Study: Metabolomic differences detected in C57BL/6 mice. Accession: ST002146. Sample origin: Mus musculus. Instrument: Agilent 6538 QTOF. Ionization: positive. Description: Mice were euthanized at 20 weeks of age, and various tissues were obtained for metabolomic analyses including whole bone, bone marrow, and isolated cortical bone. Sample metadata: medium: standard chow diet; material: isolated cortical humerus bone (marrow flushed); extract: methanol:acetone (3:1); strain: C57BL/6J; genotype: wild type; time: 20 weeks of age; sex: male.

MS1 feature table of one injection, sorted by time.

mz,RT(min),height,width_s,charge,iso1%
262.129,21.51,1.4e3,15,-,-
305.154,21.53,2.0e3,14,-,-
131.927,21.64,1.5e3,16,-,-
111.940,21.69,1.8e3,38,-,-
114.955,21.69,1.5e3,27,-,-
100.953,21.73,7.3e3,30,-,-
124.963,21.76,4.9e3,20,-,-
126.961,21.76,3.3e3,26,-,-
200.950,21.76,1.4e3,12,-,-
305.148,21.78,2.0e3,18,-,-
269.129,21.78,1.4e3,29,-,-
249.899,21.87,1.6e3,19,-,-
217.097,21.98,5.6e3,19,-,-
565.779,21.98,1.9e3,14,-,-
146.077,21.98,1.7e3,25,-,-
353.256,21.98,1.6e3,11,-,-
249.904,21.98,1.5e3,10,-,-
164.925,22.00,6.8e3,29,-,-
102.127,22.00,3.4e3,14,-,-
334.879,22.00,1.7e3,15,-,-
706.718,22.00,1.6e3,11,-,-
362.897,22.03,4.8e3,16,-,-
447.872,22.03,3.2e3,16,-,-
165.922,22.03,3.0e3,25,-,-
337.870,22.03,2.4e3,19,-,-
310.855,22.03,2.2e3,18,-,-
478.807,22.03,2.2e3,19,-,-
395.830,22.03,1.9e3,22,-,-
650.754,22.03,1.6e3,10,-,-
845.734,22.03,1.6e3,12,-,-
702.804,22.03,1.4e3,16,-,-
192.941,22.05,5.8e3,20,-,-
420.853,22.05,4.5e3,15,-,-
532.844,22.05,2.6e3,12,-,-
675.778,22.05,2.4e3,15,-,-
563.787,22.05,2.4e3,19,-,-
617.824,22.05,2.2e3,10,-,-
705.573,22.05,2.1e3,16,-,-
507.825,22.05,1.9e3,12,-,-
225.875,22.05,1.5e3,12,-,-
